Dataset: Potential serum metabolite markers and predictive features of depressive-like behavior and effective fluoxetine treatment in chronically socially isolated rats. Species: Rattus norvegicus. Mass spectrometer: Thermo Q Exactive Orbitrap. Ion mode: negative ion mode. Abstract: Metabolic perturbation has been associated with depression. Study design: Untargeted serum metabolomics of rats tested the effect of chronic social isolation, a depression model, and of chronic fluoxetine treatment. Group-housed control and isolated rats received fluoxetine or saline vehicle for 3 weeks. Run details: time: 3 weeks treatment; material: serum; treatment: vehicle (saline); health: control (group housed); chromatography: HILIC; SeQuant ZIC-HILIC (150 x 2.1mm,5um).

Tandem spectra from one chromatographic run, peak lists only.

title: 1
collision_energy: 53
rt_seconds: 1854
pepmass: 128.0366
data:
  55.517: 62
  73.738: 68
  75.494: 53
  85.691: 62
  101.601: 66
  103.153: 74
  103.885: 64
  128.037: 100

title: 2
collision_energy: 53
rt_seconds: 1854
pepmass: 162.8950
data:
  61.988: 100
  76.930: 54
  91.976: 64
  94.031: 71

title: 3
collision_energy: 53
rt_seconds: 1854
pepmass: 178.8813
data:
  57.975: 82
  67.639: 70
  85.731: 73
  95.335: 100
  103.997: 68
  118.816: 80
  119.585: 92

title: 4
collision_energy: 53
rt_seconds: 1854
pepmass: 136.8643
data:
  65.021: 50
  91.976: 100
  93.036: 78
  121.937: 48

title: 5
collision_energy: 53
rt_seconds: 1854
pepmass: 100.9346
data:
  62.506: 97
  68.777: 93
  93.012: 100

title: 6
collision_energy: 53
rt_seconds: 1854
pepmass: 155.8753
data:
  54.069: 83
  56.983: 87
  72.103: 100
  97.057: 90

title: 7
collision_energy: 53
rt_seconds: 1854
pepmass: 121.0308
data:
  51.923: 51
  53.608: 45
  86.689: 62
  121.031: 100

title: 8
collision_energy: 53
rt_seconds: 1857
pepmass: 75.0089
data:
  51.083: 37
  56.588: 39
  64.145: 37
  65.782: 32
  75.009: 100

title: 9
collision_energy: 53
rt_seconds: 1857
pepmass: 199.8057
data:
  53.030: 84
  60.738: 86
  93.781: 90
  125.764: 83
  131.970: 93
  151.315: 100

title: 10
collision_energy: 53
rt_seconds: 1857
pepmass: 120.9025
data:
  51.283: 69
  55.898: 69
  57.306: 66
  59.218: 71
  67.975: 85
  81.193: 79
  83.320: 78
  85.735: 87
  91.975: 100

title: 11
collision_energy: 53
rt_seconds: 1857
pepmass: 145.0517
data:
  71.078: 75
  71.094: 74
  72.005: 93
  101.095: 96
  136.940: 100

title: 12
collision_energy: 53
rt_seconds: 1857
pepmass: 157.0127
data:
  71.157: 79
  74.151: 85
  88.345: 78
  89.025: 100
  110.387: 86
  113.523: 95
  140.751: 83

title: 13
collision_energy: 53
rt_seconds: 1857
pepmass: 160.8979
data:
  54.517: 77
  71.500: 90
  71.504: 81
  74.178: 85
  86.730: 83
  108.820: 100

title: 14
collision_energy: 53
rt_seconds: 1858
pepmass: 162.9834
data:
  51.229: 78
  54.852: 76
  65.716: 76
  67.952: 77
  92.309: 100
  123.267: 89
  129.470: 88

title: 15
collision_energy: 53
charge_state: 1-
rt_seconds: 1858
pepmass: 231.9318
data:
  51.789: 71
  54.200: 56
  61.988: 97
  62.841: 81
  72.597: 100
  91.973: 92

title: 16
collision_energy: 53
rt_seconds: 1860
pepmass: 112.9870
data:
  59.510: 7
  60.417: 8
  63.287: 7
  66.464: 8
  68.996: 100
  100.593: 11

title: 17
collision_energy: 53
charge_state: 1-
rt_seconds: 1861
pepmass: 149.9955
data:
  54.636: 34
  61.875: 35
  87.763: 36
  108.716: 39
  132.494: 39
  132.672: 36
  141.510: 38
  149.996: 100

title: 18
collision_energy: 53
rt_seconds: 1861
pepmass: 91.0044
data:
  56.623: 89
  61.969: 100
  61.972: 90
  70.535: 91
  80.678: 99
  87.647: 90

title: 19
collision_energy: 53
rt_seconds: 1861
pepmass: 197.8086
data:
  52.306: 30
  80.276: 35
  162.841: 100
  186.435: 31
  197.809: 55

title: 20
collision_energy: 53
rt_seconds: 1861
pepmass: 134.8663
data:
  99.927: 43
  105.049: 28
  134.867: 100

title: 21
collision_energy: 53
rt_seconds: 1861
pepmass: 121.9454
data:
  56.408: 11
  61.988: 100
  66.331: 12
  78.358: 13
  94.356: 12

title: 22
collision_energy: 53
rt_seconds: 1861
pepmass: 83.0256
data:
  56.590: 35
  83.025: 100

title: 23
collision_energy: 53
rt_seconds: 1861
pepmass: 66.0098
data:
  51.293: 3
  53.126: 3
  61.814: 4
  62.862: 3
  66.010: 100

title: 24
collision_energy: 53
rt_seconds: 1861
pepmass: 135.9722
data:
  60.520: 61
  61.038: 71
  77.864: 65
  78.993: 83
  102.055: 100
  102.285: 78
  124.641: 79
  127.533: 75
  132.485: 83

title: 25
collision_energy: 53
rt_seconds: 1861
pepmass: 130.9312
data:
  51.864: 68
  57.864: 62
  62.666: 75
  62.901: 74
  103.899: 100

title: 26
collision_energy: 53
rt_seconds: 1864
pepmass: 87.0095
data:
  60.752: 97
  65.301: 97
  69.977: 83
  79.452: 97
  87.009: 100

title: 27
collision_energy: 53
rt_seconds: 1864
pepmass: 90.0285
data:
  52.496: 56
  74.365: 51
  80.498: 55
  90.028: 100

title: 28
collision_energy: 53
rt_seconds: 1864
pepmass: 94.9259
data:
  87.047: 69
  87.211: 82
  94.926: 100

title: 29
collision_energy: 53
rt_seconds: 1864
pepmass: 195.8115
data:
  54.353: 54
  80.973: 52
  86.407: 53
  87.444: 57
  95.164: 48
  129.012: 53
  129.614: 51
  151.306: 51
  160.844: 100
  179.596: 57

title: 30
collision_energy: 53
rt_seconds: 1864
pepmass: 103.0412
data:
  53.253: 76
  53.260: 90
  90.188: 100

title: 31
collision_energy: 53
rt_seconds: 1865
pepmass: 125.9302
data:
  58.876: 88
  62.985: 100
  84.039: 77
  87.241: 91
  100.987: 100
  101.174: 80
  120.375: 81

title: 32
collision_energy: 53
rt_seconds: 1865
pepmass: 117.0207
data:
  73.030: 25
  77.877: 14
  99.927: 100

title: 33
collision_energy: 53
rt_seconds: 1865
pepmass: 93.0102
data:
  56.989: 42
  65.014: 100
  93.010: 95

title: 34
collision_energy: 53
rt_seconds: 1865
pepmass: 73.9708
data:
  57.653: 83
  72.335: 100

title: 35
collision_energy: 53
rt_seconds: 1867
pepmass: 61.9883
data:
  61.988: 100

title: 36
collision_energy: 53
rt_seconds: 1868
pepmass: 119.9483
data:
  56.985: 4
  61.988: 100
  75.978: 4
  86.005: 4

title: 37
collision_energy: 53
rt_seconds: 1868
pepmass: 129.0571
data:
  56.324: 42
  61.571: 39
  70.189: 41
  84.944: 100
  99.049: 53
  100.991: 47
  102.147: 45

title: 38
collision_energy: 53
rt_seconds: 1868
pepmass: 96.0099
data:
  50.003: 45
  53.808: 37
  68.014: 100
  71.208: 43
  75.161: 37
  84.112: 45

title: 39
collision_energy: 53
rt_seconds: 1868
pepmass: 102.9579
data:
  57.884: 88
  71.413: 93
  82.687: 100
  85.457: 100

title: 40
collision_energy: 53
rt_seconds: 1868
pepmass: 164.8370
data:
  52.369: 67
  53.478: 85
  58.010: 82
  59.875: 77
  67.034: 78
  75.125: 84
  91.974: 92
  127.658: 100
  133.678: 91

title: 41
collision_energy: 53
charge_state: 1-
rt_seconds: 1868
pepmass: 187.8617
data:
  61.988: 100
  66.433: 65
  70.346: 62
  71.373: 67
  85.208: 78
  91.004: 76
  99.912: 73
  138.255: 76

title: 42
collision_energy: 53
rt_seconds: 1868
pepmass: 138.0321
data:
  51.170: 91
  51.442: 74
  52.340: 84
  83.038: 100

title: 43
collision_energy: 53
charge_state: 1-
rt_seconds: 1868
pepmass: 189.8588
data:
  58.363: 66
  62.815: 62
  75.269: 64
  78.170: 79
  85.005: 69
  86.240: 80
  87.867: 67
  91.974: 100
  132.559: 79
  158.542: 83

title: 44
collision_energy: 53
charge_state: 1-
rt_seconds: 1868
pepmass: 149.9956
data:
  63.848: 100
  64.309: 92
  78.202: 93
  101.983: 97

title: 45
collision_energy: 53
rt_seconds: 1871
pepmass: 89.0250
data:
  71.014: 4
  87.010: 2
  89.025: 100

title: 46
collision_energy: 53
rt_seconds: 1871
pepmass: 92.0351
data:
  64.406: 14
  67.202: 16
  76.788: 13
  92.035: 100

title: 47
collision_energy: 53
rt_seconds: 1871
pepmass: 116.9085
data:
  62.556: 11
  73.030: 13
  78.786: 13
  99.927: 100

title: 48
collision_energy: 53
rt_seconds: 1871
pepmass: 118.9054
data:
  65.140: 100
  66.682: 92
  86.459: 88
  111.599: 86

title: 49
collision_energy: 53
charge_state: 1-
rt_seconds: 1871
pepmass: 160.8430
data:
  56.037: 30
  85.103: 35
  113.856: 38
  160.843: 100

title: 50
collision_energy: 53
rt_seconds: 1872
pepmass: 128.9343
data:
  51.045: 69
  79.604: 81
  92.857: 100

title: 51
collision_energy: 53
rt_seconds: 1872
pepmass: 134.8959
data:
  82.898: 23
  98.935: 24
  99.927: 35
  134.896: 100

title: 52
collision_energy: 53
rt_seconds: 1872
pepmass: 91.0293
data:
  54.825: 85
  57.556: 90
  62.385: 97
  66.958: 96
  67.002: 100
  68.211: 94
  68.500: 90
  69.037: 99

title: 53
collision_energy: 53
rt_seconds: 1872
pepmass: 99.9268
data:
  52.482: 90
  72.470: 100

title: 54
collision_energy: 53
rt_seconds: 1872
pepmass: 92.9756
data:
  51.139: 60
  65.015: 100

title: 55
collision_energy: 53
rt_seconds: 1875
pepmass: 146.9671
data:
  52.687: 2
  57.388: 2
  61.988: 100
  79.296: 2
  99.650: 3

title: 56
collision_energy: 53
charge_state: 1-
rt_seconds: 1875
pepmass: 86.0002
data:
  51.034: 27
  58.872: 25
  74.367: 25
  74.760: 29
  77.177: 37
  86.000: 100

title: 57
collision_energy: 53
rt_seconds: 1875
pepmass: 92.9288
data:
  50.912: 52
  77.916: 57
  92.929: 100

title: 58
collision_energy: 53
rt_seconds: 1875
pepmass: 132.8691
data:
  68.892: 25
  73.267: 24
  91.974: 37
  132.869: 100

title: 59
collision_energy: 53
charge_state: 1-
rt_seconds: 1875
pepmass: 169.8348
data:
  58.143: 61
  66.292: 65
  73.566: 79
  82.986: 99
  98.124: 78
  134.867: 100
  160.576: 79

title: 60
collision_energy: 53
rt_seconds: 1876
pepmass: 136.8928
data:
  51.135: 80
  58.914: 90
  61.256: 93
  74.805: 86
  93.036: 100
  102.886: 89
  103.639: 96
  109.729: 93

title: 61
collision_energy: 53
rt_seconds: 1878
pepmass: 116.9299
data:
  56.198: 13
  59.546: 18
  64.465: 14
  65.819: 16
  77.932: 15
  99.927: 100
  116.930: 47

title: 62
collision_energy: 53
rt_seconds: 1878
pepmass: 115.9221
data:
  58.946: 65
  61.568: 70
  62.130: 60
  83.768: 100
  90.995: 76
  111.947: 80

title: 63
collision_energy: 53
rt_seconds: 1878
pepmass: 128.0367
data:
  50.518: 43
  51.240: 52
  80.204: 51
  82.578: 58
  91.975: 100
  128.037: 99

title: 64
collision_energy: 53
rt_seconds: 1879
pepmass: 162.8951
data:
  50.326: 88
  52.397: 81
  55.433: 87
  56.916: 79
  63.275: 84
  67.118: 99
  77.845: 88
  130.728: 100

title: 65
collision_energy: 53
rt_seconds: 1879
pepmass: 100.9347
data:
  52.114: 80
  53.138: 73
  59.238: 100
  94.095: 96

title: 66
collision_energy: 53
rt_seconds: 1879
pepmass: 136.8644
data:
  66.986: 64
  93.035: 100
  136.865: 77

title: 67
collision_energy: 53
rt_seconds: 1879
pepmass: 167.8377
data:
  50.713: 85
  59.888: 81
  74.271: 88
  93.721: 94
  96.167: 87
  120.187: 100
  126.489: 86
  132.484: 95
  167.837: 96

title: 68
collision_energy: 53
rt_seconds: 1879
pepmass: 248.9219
data:
  51.844: 74
  55.232: 79
  64.326: 78
  84.478: 76
  84.547: 82
  98.168: 78
  138.232: 85
  154.008: 82
  179.675: 90
  238.606: 100
  242.525: 97
  244.770: 98

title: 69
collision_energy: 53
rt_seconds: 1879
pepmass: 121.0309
data:
  55.248: 93
  58.371: 80
  63.710: 100
  72.629: 82

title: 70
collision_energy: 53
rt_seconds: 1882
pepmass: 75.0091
data:
  51.875: 38
  55.371: 42
  65.254: 39
  75.009: 100

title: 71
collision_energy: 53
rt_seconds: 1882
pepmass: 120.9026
data:
  50.637: 72
  71.447: 86
  77.259: 83
  84.096: 79
  87.531: 88
  103.439: 100
  105.246: 89
  116.137: 90

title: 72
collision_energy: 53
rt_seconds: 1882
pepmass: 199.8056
data:
  63.094: 83
  67.959: 94
  110.135: 100
  131.006: 92

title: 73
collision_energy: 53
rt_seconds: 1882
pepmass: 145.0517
data:
  54.794: 87
  55.720: 83
  56.931: 76
  87.563: 97
  113.443: 90
  138.786: 100

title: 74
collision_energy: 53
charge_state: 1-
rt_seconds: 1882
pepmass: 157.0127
data:
  50.489: 82
  51.269: 56
  56.064: 69
  58.326: 65
  71.011: 78
  89.025: 100

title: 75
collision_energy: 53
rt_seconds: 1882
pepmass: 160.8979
data:
  51.546: 58
  61.512: 61
  79.773: 70
  84.979: 58
  91.976: 100

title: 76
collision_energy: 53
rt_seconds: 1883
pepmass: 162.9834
data:
  53.453: 79
  54.613: 84
  55.581: 91
  61.988: 93
  73.335: 94
  86.820: 88
  97.820: 97
  105.928: 100
  143.747: 95
  153.786: 100

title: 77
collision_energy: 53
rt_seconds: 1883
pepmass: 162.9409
data:
  86.997: 82
  109.141: 82
  154.838: 100

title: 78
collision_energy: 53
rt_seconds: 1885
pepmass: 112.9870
data:
  58.411: 11
  68.996: 100
  84.387: 9
  91.975: 11
  104.329: 11

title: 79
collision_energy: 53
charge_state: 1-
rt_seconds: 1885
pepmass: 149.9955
data:
  52.740: 38
  70.633: 48
  78.340: 51
  78.588: 43
  89.770: 51
  95.644: 49
  106.006: 72
  149.996: 100

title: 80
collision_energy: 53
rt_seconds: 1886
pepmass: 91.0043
data:
  51.234: 96
  51.298: 92
  57.876: 99
  60.180: 100

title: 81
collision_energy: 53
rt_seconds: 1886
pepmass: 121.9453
data:
  54.001: 9
  61.988: 100
  94.975: 10
  110.914: 9
  117.032: 9

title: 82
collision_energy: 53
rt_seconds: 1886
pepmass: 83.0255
data:
  51.982: 33
  56.754: 30
  72.096: 34
  83.026: 100

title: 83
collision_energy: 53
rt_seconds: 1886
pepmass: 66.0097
data:
  57.322: 4
  59.153: 4
  66.010: 100

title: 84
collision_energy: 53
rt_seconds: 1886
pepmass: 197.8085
data:
  73.717: 22
  77.642: 25
  88.728: 25
  91.171: 28
  94.302: 27
  160.844: 45
  162.840: 100
  197.810: 61

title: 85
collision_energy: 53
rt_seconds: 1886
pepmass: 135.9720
data:
  61.988: 91
  86.085: 100

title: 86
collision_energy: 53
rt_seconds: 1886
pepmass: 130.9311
data:
  56.858: 96
  57.054: 85
  59.768: 87
  68.292: 100
  75.142: 99
  76.071: 85

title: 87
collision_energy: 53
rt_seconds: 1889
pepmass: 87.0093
data:
  55.204: 89
  71.846: 87
  87.010: 100

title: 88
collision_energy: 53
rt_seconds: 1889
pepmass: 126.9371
data:
  52.619: 24
  53.743: 23
  55.100: 27
  68.877: 30
  82.320: 29
  82.947: 100
  85.957: 27

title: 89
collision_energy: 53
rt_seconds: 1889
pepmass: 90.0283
data:
  50.367: 24
  54.263: 25
  56.248: 24
  56.935: 24
  66.397: 23
  85.791: 30
  90.029: 100

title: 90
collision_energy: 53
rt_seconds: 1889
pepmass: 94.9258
data:
  62.093: 47
  63.784: 43
  78.525: 44
  80.271: 54
  94.926: 100

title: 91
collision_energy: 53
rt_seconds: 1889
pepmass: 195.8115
data:
  57.031: 56
  71.082: 50
  89.864: 50
  160.843: 100
